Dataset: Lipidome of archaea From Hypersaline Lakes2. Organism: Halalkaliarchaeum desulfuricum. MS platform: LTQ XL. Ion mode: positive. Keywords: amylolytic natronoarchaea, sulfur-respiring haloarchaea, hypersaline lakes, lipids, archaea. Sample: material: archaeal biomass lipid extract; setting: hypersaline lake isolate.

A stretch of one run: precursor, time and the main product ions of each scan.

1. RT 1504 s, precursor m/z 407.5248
ion at 360.3883, 999
ion at 361.4398, 264
ion at 362.4402, 25

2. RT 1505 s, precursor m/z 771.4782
ion at 177.1595, 540
ion at 221.1255, 358
ion at 223.2612, 132
ion at 265.2296, 449
ion at 309.2316, 446
ion at 313.3869, 832
ion at 353.3410, 483
ion at 357.2705, 842
ion at 358.3795, 149
ion at 397.2979, 333
ion at 441.3939, 185
ion at 503.3979, 124
ion at 507.6153, 226
ion at 547.4575, 999
ion at 548.3495, 205
ion at 551.6560, 142
ion at 621.5501, 115
ion at 639.6236, 220
ion at 683.5308, 618
ion at 684.6508, 233
ion at 727.5392, 602
ion at 728.6553, 156

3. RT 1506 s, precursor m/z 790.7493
ion at 177.2147, 22
ion at 221.2329, 27
ion at 265.2257, 31
ion at 309.2026, 30
ion at 313.3354, 41
ion at 353.3610, 28
ion at 357.2969, 57
ion at 397.3337, 21
ion at 406.3934, 138
ion at 407.4886, 21
ion at 441.3276, 13
ion at 547.4779, 54
ion at 548.5768, 16
ion at 683.5641, 24
ion at 727.6000, 25
ion at 771.6280, 999
ion at 772.6032, 444
ion at 773.6125, 118
ion at 774.5995, 21

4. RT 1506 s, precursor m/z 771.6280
ion at 221.2705, 326
ion at 309.2760, 419
ion at 313.2872, 573
ion at 353.3246, 501
ion at 357.2739, 929
ion at 358.2274, 161
ion at 397.2960, 320
ion at 441.2006, 234
ion at 459.4172, 119
ion at 463.4554, 110
ion at 485.3538, 165
ion at 507.5824, 163
ion at 547.5045, 999
ion at 548.5344, 175
ion at 551.5817, 188
ion at 639.6538, 136
ion at 665.4063, 115
ion at 683.6635, 596
ion at 684.5904, 151
ion at 727.5820, 540
ion at 728.7158, 170
ion at 753.5292, 118

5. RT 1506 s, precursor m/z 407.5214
ion at 360.4297, 999
ion at 361.3745, 242
ion at 362.3818, 24
ion at 389.2255, 11

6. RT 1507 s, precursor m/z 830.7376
ion at 247.1583, 151
ion at 311.3533, 516
ion at 443.3431, 48
ion at 457.4766, 138
ion at 458.3990, 56
ion at 503.4843, 32
ion at 534.9648, 38
ion at 537.2245, 52
ion at 549.2721, 66
ion at 550.4582, 54
ion at 557.4377, 90
ion at 675.0743, 51
ion at 675.7245, 999
ion at 676.7938, 543
ion at 677.8503, 132
ion at 755.7973, 36
ion at 810.8149, 61
ion at 811.7686, 283
ion at 812.8729, 202
ion at 813.6622, 600
ion at 814.6133, 187
ion at 828.6408, 136

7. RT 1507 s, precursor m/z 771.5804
ion at 177.1870, 379
ion at 221.1287, 359
ion at 265.1534, 537
ion at 309.1912, 435
ion at 313.3363, 796
ion at 353.2737, 622
ion at 357.3238, 829
ion at 358.3106, 284
ion at 397.3263, 356
ion at 441.3476, 245
ion at 445.2693, 133
ion at 459.4036, 161
ion at 485.3578, 186
ion at 507.5193, 165
ion at 547.3936, 999
ion at 548.4880, 283
ion at 551.5222, 139
ion at 639.5668, 218
ion at 683.5481, 433
ion at 684.6439, 164
ion at 727.5085, 645
ion at 728.7136, 250

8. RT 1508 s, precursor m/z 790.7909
ion at 177.2100, 22
ion at 221.0590, 24
ion at 265.2703, 34
ion at 309.3137, 31
ion at 313.3324, 47
ion at 353.3033, 35
ion at 357.2969, 53
ion at 358.3817, 11
ion at 397.4399, 16
ion at 406.3854, 189
ion at 407.4840, 32
ion at 441.3938, 16
ion at 529.4048, 12
ion at 547.4544, 58
ion at 548.4574, 14
ion at 683.5310, 22
ion at 684.6420, 11
ion at 727.6016, 19
ion at 771.5980, 999
ion at 772.6203, 450
ion at 773.6266, 117
ion at 774.6919, 23

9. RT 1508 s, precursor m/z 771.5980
ion at 221.2395, 340
ion at 265.3088, 469
ion at 309.2070, 480
ion at 313.2851, 715
ion at 353.2501, 303
ion at 357.2969, 867
ion at 358.2494, 166
ion at 397.2816, 350
ion at 401.0287, 104
ion at 441.2554, 205
ion at 485.3627, 121
ion at 503.4985, 140
ion at 507.4255, 125
ion at 547.4731, 999
ion at 548.4689, 300
ion at 551.5492, 178
ion at 639.6464, 126
ion at 665.4227, 145
ion at 683.5333, 557
ion at 727.6176, 450
ion at 728.7230, 138
ion at 753.5008, 131

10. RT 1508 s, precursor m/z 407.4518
ion at 360.3507, 999
ion at 362.4188, 26
ion at 405.3427, 14

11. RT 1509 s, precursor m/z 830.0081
ion at 247.2129, 83
ion at 311.3043, 381
ion at 443.4916, 43
ion at 457.4986, 183
ion at 537.1850, 63
ion at 549.5126, 239
ion at 550.5224, 64
ion at 551.6056, 33
ion at 557.4237, 69
ion at 673.8011, 68
ion at 674.9382, 68
ion at 675.8328, 999
ion at 676.7871, 398
ion at 677.7304, 93
ion at 755.7597, 39
ion at 809.9583, 74
ion at 811.0281, 117
ion at 811.7745, 280
ion at 812.6979, 144
ion at 813.6273, 506
ion at 814.7256, 159
ion at 827.7553, 285

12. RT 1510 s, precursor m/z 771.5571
ion at 177.1959, 556
ion at 221.1283, 442
ion at 265.2096, 552
ion at 267.3239, 188
ion at 309.3530, 564
ion at 313.3287, 711
ion at 314.2999, 147
ion at 353.3000, 398
ion at 357.2534, 783
ion at 358.3628, 171
ion at 397.3390, 392
ion at 441.3062, 285
ion at 459.3443, 170
ion at 485.3437, 159
ion at 507.5075, 194
ion at 547.4116, 999
ion at 548.3660, 161
ion at 683.4769, 630
ion at 684.5492, 210
ion at 727.6102, 734
ion at 728.6176, 169
ion at 751.5431, 197
